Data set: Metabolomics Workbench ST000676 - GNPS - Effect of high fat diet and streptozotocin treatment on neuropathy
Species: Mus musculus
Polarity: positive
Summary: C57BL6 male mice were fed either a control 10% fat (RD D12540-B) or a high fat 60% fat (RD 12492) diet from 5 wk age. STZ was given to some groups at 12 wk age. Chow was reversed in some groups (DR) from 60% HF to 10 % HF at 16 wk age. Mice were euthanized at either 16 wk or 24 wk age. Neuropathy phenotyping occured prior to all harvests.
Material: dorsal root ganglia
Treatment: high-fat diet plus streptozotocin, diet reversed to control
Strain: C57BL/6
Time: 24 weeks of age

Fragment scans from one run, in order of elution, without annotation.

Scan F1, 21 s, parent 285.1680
<masses>71.0363 73.0325 88.0621 90.0586 110.0682 123.0737 136.0089 142.0814 152.0507 153.0369 153.0543 155.0273 156.0724 177.0379 179.0340 184.0904 201.1167 207.0868 267.1038 267.1590 267.1837 267.2182</masses>
<heights>31 9 25 6 11 5 6 10 8 38 8 8 17 69 100 6 15 6 10 6 6 5</heights>

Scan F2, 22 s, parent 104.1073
<masses>58.0660 59.0742 60.0817 104.1044</masses>
<heights>35 3 45 100</heights>

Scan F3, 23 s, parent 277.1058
<masses>112.8953 136.9393 277.1042</masses>
<heights>39 2 100</heights>

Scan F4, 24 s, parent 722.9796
<masses>112.8953 114.8929 136.9394 218.9431 234.9159 270.8276 292.8765 294.8758 308.8512 310.8450 316.9203 332.8974 428.7639 444.7374 466.7840 468.7786 526.7405 526.9084 542.7126 624.7147 624.7387 624.8953</masses>
<heights>43 34 42 29 51 53 100 90 43 29 49 48 28 52 34 35 91 32 63 85 24 49</heights>

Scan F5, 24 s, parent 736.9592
<masses>112.8945 136.9386 234.9163 270.8277 286.8012 292.8765 294.8731 308.8511 310.8463 316.9212 360.7368 442.7382 458.8779 466.7865 474.8521 540.7172 556.6854 556.8566 564.7578 572.8296 638.6899 638.8551</masses>
<heights>27 27 24 24 28 81 89 38 26 35 25 54 39 30 37 100 62 75 28 23 80 50</heights>

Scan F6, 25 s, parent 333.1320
<masses>136.9398 234.9173 333.1329</masses>
<heights>100 57 60</heights>

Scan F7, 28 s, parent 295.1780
<masses>112.8947 114.8928 115.0378 116.0453 136.9401 138.9402 157.0487 158.0496 161.1009 196.9786 203.0868 204.1002 212.0314 212.8433 218.9420 250.8615 277.2156 278.1354 278.1964 295.1783</masses>
<heights>9 30 1 1 6 2 2 3 1 1 1 1 1 2 1 1 1 1 1 100</heights>

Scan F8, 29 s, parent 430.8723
<masses>136.9386 234.9157 251.0340 285.1062 298.1153 312.1273 327.1104 327.1584 328.1534 329.1473 330.1634 332.8975 333.0767 342.1648 343.1715 356.1482 387.1920 400.1623 401.1765 402.1833 416.2098 430.8719</masses>
<heights>77 100 5 4 3 4 4 9 22 8 3 96 4 20 7 4 3 5 10 8 4 29</heights>

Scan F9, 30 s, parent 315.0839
<masses>59.0637 88.1096 136.9353 138.9428 150.9798 217.1062 255.1284 255.1590 257.2218 265.1873 297.2614 297.2937 298.1887 298.3033 315.0855</masses>
<heights>1 1 1 1 1 1 2 1 2 1 1 1 1 1 100</heights>

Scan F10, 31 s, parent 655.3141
<masses>280.2617 330.1577 364.1187 414.2204 425.1373 655.3133</masses>
<heights>2 100 32 4 6 22</heights>

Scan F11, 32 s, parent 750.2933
<masses>364.1199 425.1361 750.2946</masses>
<heights>100 25 21</heights>

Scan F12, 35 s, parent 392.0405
<masses>125.0712 149.0240 150.0269 167.0303 205.0872 250.1789 279.1486 291.1907 302.1810 308.1868 310.2357 318.3000 332.1514 357.2241 374.0465 374.2477 375.2504 376.2590</masses>
<heights>3 18 21 7 5 4 4 3 4 4 10 6 6 9 6 13 83 100</heights>

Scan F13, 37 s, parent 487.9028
<masses>58.0677 74.0967 140.1424 263.7317 300.2776 300.7871 302.1885 321.2771 347.2938 348.2875 374.2935 376.2610 414.2188 460.4124 486.3391 487.9052</masses>
<heights>3 1 7 3 50 2 1 4 2 5 1 26 6 36 2 100</heights>

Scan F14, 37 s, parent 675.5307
<masses>140.1419 300.2777 300.7808 348.2867 376.2596 460.4138 486.4294 487.9034 488.4049 599.5522 600.5345 675.5315</masses>
<heights>2 37 2 2 19 14 6 63 3 25 2 100</heights>

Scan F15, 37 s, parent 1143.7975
<masses>376.2607 393.2867 751.5097 768.5411 1143.7997</masses>
<heights>49 99 34 100 19</heights>

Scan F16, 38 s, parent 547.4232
<masses>172.1680 172.2064 293.1874 376.2602 547.4205</masses>
<heights>19 3 2 100 71</heights>

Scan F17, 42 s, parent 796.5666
<masses>376.2594 421.3174 453.1630 796.5718</masses>
<heights>30 100 2 23</heights>

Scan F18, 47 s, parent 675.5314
<masses>140.1441 300.2766 300.7805 376.2592 437.1934 460.4175 486.4256 487.4341 487.9020 488.4014 599.5516 658.4822 675.5292</masses>
<heights>1 24 2 16 2 14 4 1 45 2 22 1 100</heights>

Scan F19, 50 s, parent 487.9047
<masses>58.0671 140.1432 209.1493 235.1651 263.7330 275.1979 300.2775 300.7782 321.2767 347.2945 348.2881 373.2962 374.3034 376.2578 460.4103 487.9034</masses>
<heights>3 8 1 2 3 1 47 2 4 3 4 1 1 18 33 100</heights>

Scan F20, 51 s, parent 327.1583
<masses>98.9838 121.0269 131.0496 149.0593 152.0618 153.0726 165.0516 168.0574 174.9879 177.0552 177.0914 205.0868 215.0227 227.0811 228.0907 251.0005 281.1127 309.1488 309.2422 309.2875 310.2122 327.1563</masses>
<heights>8 17 7 25 5 8 5 4 6 20 8 100 10 4 5 8 7 28 7 9 7 90</heights>

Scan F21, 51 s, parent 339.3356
<masses>58.0664 135.0820 140.1412 147.0786 149.0611 149.0979 158.9923 175.1110 189.1293 217.1229 219.0179 227.0919 256.9618 278.9439 278.9620 303.2350 303.2609 304.2323 321.2414 321.2663 322.1838 339.3377</masses>
<heights>5 1 12 1 1 1 2 1 1 1 2 1 3 1 1 2 1 6 1 1 1 100</heights>

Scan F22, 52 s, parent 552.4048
<masses>89.0623 107.0856 133.0848 135.1211 151.1010 191.1766 195.1271 230.2455 239.1457 254.2919 274.2726 283.1752 283.1942 300.2740 304.2112 327.1920 327.2108 454.1936 494.2547 552.4094</masses>
<heights>1 1 3 6 5 5 10 3 9 2 27 4 2 2 2 2 5 3 3 100</heights>

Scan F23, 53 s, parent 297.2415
<masses>109.1039 121.0278 121.1006 135.0771 135.1149 139.1116 147.0799 149.0226 149.0600 149.1306 150.0258 153.1247 175.0731 183.1365 205.0866 206.0874 251.2388 261.2137 279.2312 280.1658 281.0540 297.2393</masses>
<heights>3 7 4 3 4 3 3 100 3 3 84 3 4 6 9 23 3 5 30 37 5 54</heights>

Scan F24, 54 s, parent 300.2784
<masses>58.0678 84.0815 123.1154 127.0736 134.0701 139.0704 140.1429 153.0863 165.0869 171.1242 209.1504 235.1660 259.1666 261.1805 263.7335 265.2169 275.1977 283.1777 283.2269 291.7645 300.2779</masses>
<heights>19 1 1 1 1 1 21 1 1 1 8 9 1 2 7 2 4 2 2 1 100</heights>

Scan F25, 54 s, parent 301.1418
<masses>58.0674 59.0705 123.1178 140.1425 141.1456 153.0889 180.9774 208.1739 209.1509 210.1504 235.1668 236.1681 240.2318 245.0734 259.1685 261.1826 264.2346 275.1968 276.2018 284.2326 292.2615 301.1406</masses>
<heights>21 2 1 18 6 1 1 1 6 3 6 4 2 1 1 2 6 2 2 1 1 100</heights>

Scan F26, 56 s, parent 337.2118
<masses>59.0631 88.1120 107.0456 121.1018 135.0805 140.1400 161.0941 187.0745 215.1077 250.2209 255.1321 258.9406 277.1892 279.0914 279.1055 292.2023 319.2559 319.2668 320.2137 337.2155</masses>
<heights>60 2 2 2 1 3 2 3 4 4 2 2 1 4 2 2 2 7 3 100</heights>

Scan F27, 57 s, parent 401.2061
<masses>59.0620 88.1131 89.1155 160.1219 175.1191 214.9505 239.1376 300.1634 319.1184 341.1018 341.2178 356.2396 365.3051 383.3005 383.3232 384.2110 384.2614 401.2112</masses>
<heights>37 16 5 1 1 1 3 2 5 6 4 5 4 1 5 3 2 100</heights>

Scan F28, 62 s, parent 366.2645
<masses>88.1130 279.0907 331.2616 348.2834 349.2740 366.2635</masses>
<heights>100 2 4 3 4 43</heights>

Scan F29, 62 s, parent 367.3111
<masses>88.1130 89.1165 121.0264 149.0625 149.0921 217.1248 236.0856 245.1198 279.1361 280.0991 301.1499 305.1581 307.1753 323.1575 334.1930 349.1816 349.2726 349.3193 350.1870 350.2789 352.2517 367.3123</masses>
<heights>20 7 1 4 1 2 1 2 2 3 2 1 1 1 3 3 1 1 2 3 1 100</heights>

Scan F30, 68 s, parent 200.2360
<masses>54.9887 71.9568 98.9757 140.0017 140.9983 158.9950 159.0306 200.2369</masses>
<heights>7 2 100 24 2 6 16 91</heights>

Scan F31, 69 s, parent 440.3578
<masses>57.0706 59.0633 88.1140 89.0618 133.0851 177.1117 180.9767 185.1899 195.1224 198.9888 229.2295 265.1662 283.1734 300.7872 311.1085 380.1380 382.3275 387.3405 405.3617 423.2448 423.3311 440.3531</masses>
<heights>3 2 2 5 5 3 3 2 3 2 3 2 2 5 2 2 3 2 6 5 59 100</heights>

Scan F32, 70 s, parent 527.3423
<masses>129.1013 355.2775 385.2766 386.2781</masses>
<heights>5 2 12 100</heights>

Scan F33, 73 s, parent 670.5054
<masses>212.2368 272.2581 399.2472 653.3677 670.4998</masses>
<heights>8 100 5 20 50</heights>

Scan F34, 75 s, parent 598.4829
<masses>200.1341 200.2370 399.2510 552.2371 581.4620 598.4777</masses>
<heights>2 98 16 3 3 100</heights>

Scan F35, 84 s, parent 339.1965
<masses>59.0634 107.0479 121.0287 121.0616 121.0695 133.0639 135.0794 147.0837 149.0601 149.0942 161.0945 175.1069 189.1266 217.1206 239.1071 256.9566 256.9708 267.1375 321.1904 321.2802 322.1897 339.1985</masses>
<heights>4 2 12 2 2 2 2 3 20 5 4 3 5 6 3 5 2 8 9 8 3 100</heights>

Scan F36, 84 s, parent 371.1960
<masses>59.0639 129.0542 211.1336 214.1259 241.1866 242.1580 256.2200 257.2227 285.2303 285.2438 286.2256 286.2550 298.2478 308.2921 313.2795 314.2779 335.2944 336.3201 353.3266 354.3005 355.0887 371.1973</masses>
<heights>54 20 17 15 9 24 22 26 8 14 11 13 21 13 48 43 11 16 15 23 11 100</heights>

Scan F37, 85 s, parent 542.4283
<masses>55.0607 57.0729 89.0605 104.1056 133.0877 177.1092 243.2235 287.2606 327.2122 331.2798 353.2121 371.2241 439.2367 481.1837 481.2038 482.3098 483.2397 483.2598 525.4057 533.8070 540.7133 542.4297</masses>
<heights>1 1 4 1 4 5 2 2 2 3 2 2 2 1 2 1 7 4 29 1 1 100</heights>

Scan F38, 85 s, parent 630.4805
<masses>89.0592 133.0849 177.1155 243.2333 254.2777 352.1174 397.2449 570.1902 570.2501 570.2719 613.4581 630.4866</masses>
<heights>2 5 2 4 3 1 3 2 2 3 14 100</heights>

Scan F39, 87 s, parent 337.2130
<masses>59.0632 116.0579 123.1175 135.0809 149.1008 159.1259 172.1109 187.1107 215.1419 254.1408 279.0908 279.1009 279.1301 319.2692 337.2149</masses>
<heights>100 2 2 4 3 2 2 5 8 2 4 2 2 2 90</heights>

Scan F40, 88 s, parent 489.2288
<masses>103.0593 105.0704 119.0521 129.0555 191.0732 211.0928 247.0946 249.1122 293.1023 341.1234 357.3000 369.1744 371.0485 383.1616 392.3423 409.3738 429.1639 429.2465 489.2272</masses>
<heights>2 36 7 1 3 11 4 7 19 5 13 3 2 9 20 20 2 8 100</heights>

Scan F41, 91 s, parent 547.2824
<masses>59.0619 89.0606 119.0892 133.0855 135.0818 165.0911 177.1097 184.0723 185.0765 210.1189 247.2066 248.2048 291.2307 292.2350 315.1828 403.2368 404.2355 486.3436 529.3534 529.3779 530.3808 547.2812</masses>
<heights>9 1 2 3 1 2 2 25 5 1 1 3 1 5 2 2 4 3 7 2 33 100</heights>

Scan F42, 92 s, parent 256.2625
<masses>57.0733 60.0455 69.0717 71.0888 84.0808 98.0997 105.0336 113.9505 126.1288 127.0526 127.0864 133.0848 154.9743 163.0755 172.1670 173.0975 183.0986 196.9188 214.1590 215.0271 239.1356 256.2617</masses>
<heights>3 4 4 3 2 2 9 5 1 3 8 2 6 20 3 2 2 1 2 2 23 100</heights>

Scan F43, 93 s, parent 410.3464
<masses>59.0624 85.1003 89.0634 132.1385 133.0827 177.1124 239.1479 243.2274 300.3008 322.1828 326.1636 352.3386 375.2874 392.2666 392.3365 393.2251 393.3218</masses>
<heights>4 4 7 10 7 5 11 2 3 6 9 3 5 4 4 11 100</heights>

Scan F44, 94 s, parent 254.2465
<masses>67.0567 73.0296 81.0689 82.0676 97.1037 127.0902 163.0771 171.9912 194.1317 236.2231 237.1753 254.2502</masses>
<heights>2 1 2 2 4 1 9 2 2 3 4 100</heights>

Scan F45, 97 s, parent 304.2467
<masses>55.0578 69.0708 81.0713 111.1171 113.0613 199.1682 231.1375 255.1964 287.1521 287.2207</masses>
<heights>4 25 2 71 5 100 4 4 8 42</heights>

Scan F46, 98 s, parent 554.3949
<masses>184.0725 478.3308 496.3400 554.3940</masses>
<heights>10 6 100 15</heights>

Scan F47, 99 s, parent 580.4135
<masses>184.0732 301.1411 302.1455 504.3341 522.3566</masses>
<heights>28 20 15 3 100</heights>

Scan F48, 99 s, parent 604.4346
<masses>177.1214 261.2179 281.1299 305.2517 326.3341 420.2748 441.3228 455.3306 460.2622 488.2973 518.3044 519.3195 543.1747 544.3053 544.3445 544.3702 546.3543 546.3723 546.3967 587.3904 587.4170 587.4315</masses>
<heights>13 100 22 29 18 21 74 14 36 22 30 30 31 23 23 55 94 16 16 28 61 16</heights>

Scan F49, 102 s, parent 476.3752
<masses>59.0632 85.0291 313.2738 364.1754 415.2204 417.3010 418.3454 433.2326 441.3062 441.3297 459.2544 459.2766 476.3730</masses>
<heights>1 1 4 2 5 1 1 17 1 1 1 1 100</heights>

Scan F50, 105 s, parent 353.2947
<masses>74.0975 107.0501 121.0292 121.0660 135.0817 149.0587 151.0779 161.0921 175.1086 177.0876 189.1265 203.1458 231.1368 255.1297 255.1855 282.2219 293.1796 335.1944 335.3077 336.3271 338.2729 353.2964</masses>
<heights>3 5 6 2 5 21 2 7 6 5 9 9 9 4 3 3 11 5 3 6 11 100</heights>

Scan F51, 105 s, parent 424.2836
<masses>57.0721 85.0280 89.0619 98.9835 133.0857 155.0096 195.1223 235.2461 239.1484 253.2497 257.2473 406.3669 407.2545 407.3385 424.2818</masses>
<heights>3 2 4 3 10 38 3 2 27 9 5 4 100 54 41</heights>

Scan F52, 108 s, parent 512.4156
<masses>86.0969 125.0001 133.0841 177.1112 184.0726 185.0749 186.0778 327.2045 494.3538 495.3902 510.7316</masses>
<heights>4 4 3 3 100 49 32 12 9 24 2</heights>

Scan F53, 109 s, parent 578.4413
<masses>136.9286 252.2677 279.0982 282.2792 300.2292 300.2891 444.2301 457.2035 518.2585 518.3024 578.4402</masses>
<heights>2 2 4 100 4 71 2 57 49 2 86</heights>

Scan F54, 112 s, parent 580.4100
<masses>184.0728 284.2928 301.1379 302.1430 302.3012 504.3523 518.2505 522.3555 580.4076</masses>
<heights>10 2 18 17 6 5 2 100 20</heights>

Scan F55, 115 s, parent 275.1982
<masses>69.0734 91.0534 107.0511 111.1232 112.9883 113.9486 121.0292 145.0648 149.0600 149.0976 163.1158 173.1031 177.0883 184.0812 189.1282 191.1099 201.1235 205.1216 219.1448 256.9616 257.1957 275.1988</masses>
<heights>5 2 5 4 2 3 35 3 64 2 8 2 7 6 3 13 4 8 4 4 3 100</heights>

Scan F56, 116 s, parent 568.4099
<masses>104.1069 184.0726 492.3445 510.3567 568.4102</masses>
<heights>2 11 6 100 16</heights>

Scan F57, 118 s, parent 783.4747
<masses>104.1151 184.0781 184.0915 492.3424 492.3659 510.3318 510.3601 511.3536 512.3585 529.3346 529.8267</masses>
<heights>5 4 4 10 7 3 100 82 7 17 51</heights>

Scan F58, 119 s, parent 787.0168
<masses>473.2652 532.3353 533.3292 533.3499 548.3141 787.0179</masses>
<heights>20 100 2 4 3 17</heights>

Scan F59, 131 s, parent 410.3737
<masses>59.0628 123.1207 132.1397 334.1896 350.2552 352.2325 352.3174 357.2716 369.2002 375.2824 392.2588 392.3077 392.3482 393.2498 393.3211 393.3301 393.3402 410.3755</masses>
<heights>17 1 4 2 1 1 2 1 2 2 1 1 3 1 1 1 1 100</heights>

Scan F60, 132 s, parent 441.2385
<masses>59.0630 85.0295 149.0636 279.2193 280.2163 284.2379 299.1942 313.2846 321.2187 335.2132 340.2398 340.2840 353.1749 354.3376 381.2004 381.3165 400.3015 423.3441 424.2434 424.3278 424.3683 441.2409</masses>
<heights>6 1 2 2 2 5 2 1 1 3 1 1 1 1 1 1 2 4 3 1 3 100</heights>
